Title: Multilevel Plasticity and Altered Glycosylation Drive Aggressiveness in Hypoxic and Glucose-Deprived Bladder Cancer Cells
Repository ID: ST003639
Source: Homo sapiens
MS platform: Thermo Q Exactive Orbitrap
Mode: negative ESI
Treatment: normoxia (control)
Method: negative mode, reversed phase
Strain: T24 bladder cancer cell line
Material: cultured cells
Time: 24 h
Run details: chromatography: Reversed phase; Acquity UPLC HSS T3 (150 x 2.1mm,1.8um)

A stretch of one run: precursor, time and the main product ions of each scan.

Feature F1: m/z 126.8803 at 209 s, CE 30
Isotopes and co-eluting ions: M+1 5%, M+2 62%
mass/charge Relative
126.8800 100
100.0323 6
86.0057 6

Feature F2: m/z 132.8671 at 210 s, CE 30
mass/charge Relative
68.9946 100
132.8671 82
112.9847 36

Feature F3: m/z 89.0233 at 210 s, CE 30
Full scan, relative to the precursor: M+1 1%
mass/charge Relative
89.0234 100
59.0126 4
85.9900 3
64.0230 3
54.0018 3
87.0075 3

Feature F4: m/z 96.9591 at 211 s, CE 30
mass/charge Relative
96.9591 100
78.9579 74
79.9563 5

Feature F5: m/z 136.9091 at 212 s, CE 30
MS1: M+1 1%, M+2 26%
mass/charge Relative
92.9190 100
93.0336 23

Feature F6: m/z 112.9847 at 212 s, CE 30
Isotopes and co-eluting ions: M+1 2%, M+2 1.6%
mass/charge Relative
68.9946 100

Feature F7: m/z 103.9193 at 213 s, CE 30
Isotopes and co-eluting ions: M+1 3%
mass/charge Relative
103.9193 100
87.9240 13
63.4639 3
72.0859 3
101.5141 3
77.4618 3
84.6141 3
57.3897 3

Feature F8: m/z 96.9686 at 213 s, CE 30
mass/charge Relative
78.9579 100
79.9562 7

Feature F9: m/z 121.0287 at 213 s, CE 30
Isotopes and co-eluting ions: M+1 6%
mass/charge Relative
121.0286 100
93.0333 15
61.9872 4
57.0654 3

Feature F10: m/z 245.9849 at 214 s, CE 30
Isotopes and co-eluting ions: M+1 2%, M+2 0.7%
mass/charge Relative
61.9871 100

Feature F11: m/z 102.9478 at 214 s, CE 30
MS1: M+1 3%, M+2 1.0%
mass/charge Relative
87.9245 100
94.1915 14
75.7448 14
87.6521 14
79.3552 13
85.3165 12
63.8577 12
57.8521 11
60.3586 11

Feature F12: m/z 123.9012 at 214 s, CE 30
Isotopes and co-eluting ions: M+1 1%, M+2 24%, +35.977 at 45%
mass/charge Relative
87.9243 100
123.9008 39
78.9970 20
91.8611 16

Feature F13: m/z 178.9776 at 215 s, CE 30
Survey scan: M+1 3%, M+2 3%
mass/charge Relative
134.9874 100
90.9971 77
178.9774 11
104.9272 7

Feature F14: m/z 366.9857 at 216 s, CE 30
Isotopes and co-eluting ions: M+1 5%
mass/charge Relative
112.9847 100
182.9888 43
68.9945 18
132.9910 6
164.9815 6
355.9964 4
165.0317 4

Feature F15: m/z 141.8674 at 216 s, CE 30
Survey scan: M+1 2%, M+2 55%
mass/charge Relative
141.8676 100
123.9010 18
105.0164 9
92.6275 8
84.7818 7
77.3228 7
58.6286 7
71.4311 6

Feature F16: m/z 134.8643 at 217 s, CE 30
mass/charge Relative
134.8647 100
90.9970 9
99.0274 2
50.9601 2

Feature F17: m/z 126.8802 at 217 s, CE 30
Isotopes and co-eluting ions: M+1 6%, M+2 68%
mass/charge Relative
126.8802 100
84.0899 8
77.9816 7

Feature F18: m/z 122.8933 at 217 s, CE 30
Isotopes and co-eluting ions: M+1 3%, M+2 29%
mass/charge Relative
78.9970 100
122.8934 82
94.9921 23
87.9240 20

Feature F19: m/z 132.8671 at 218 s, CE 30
mass/charge Relative
68.9946 100
132.8672 43
112.9847 35

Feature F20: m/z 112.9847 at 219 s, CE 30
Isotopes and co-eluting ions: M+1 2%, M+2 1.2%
mass/charge Relative
68.9946 100

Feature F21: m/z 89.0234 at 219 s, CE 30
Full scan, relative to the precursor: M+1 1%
mass/charge Relative
89.0234 100
54.8893 3

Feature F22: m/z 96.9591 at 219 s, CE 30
mass/charge Relative
96.9591 100
78.9579 71
79.9563 5

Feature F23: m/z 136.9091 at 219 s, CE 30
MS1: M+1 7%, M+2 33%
mass/charge Relative
92.9190 100
93.0338 24
108.0208 22
87.9245 5

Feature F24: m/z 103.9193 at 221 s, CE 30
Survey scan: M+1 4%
mass/charge Relative
103.9193 100
87.9243 6
94.0545 3
67.0206 2

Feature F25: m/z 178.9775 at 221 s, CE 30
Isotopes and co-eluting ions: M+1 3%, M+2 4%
mass/charge Relative
134.9873 100
90.9971 68
178.9780 12
104.9271 6

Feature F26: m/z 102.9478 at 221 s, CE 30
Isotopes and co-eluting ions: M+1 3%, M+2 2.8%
mass/charge Relative
87.9243 100
59.0127 13

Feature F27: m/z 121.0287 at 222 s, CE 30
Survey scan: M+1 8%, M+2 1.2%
mass/charge Relative
121.0286 100
93.0333 5
81.8967 3
55.9802 3

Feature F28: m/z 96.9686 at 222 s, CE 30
mass/charge Relative
78.9579 100
79.9563 7

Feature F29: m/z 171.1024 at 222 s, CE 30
mass/charge Relative
126.8803 100
124.8905 32
171.1023 22
61.9870 6
127.8804 5

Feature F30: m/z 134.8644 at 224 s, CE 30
mass/charge Relative
134.8647 100
90.9970 10
90.9235 3
93.0337 2
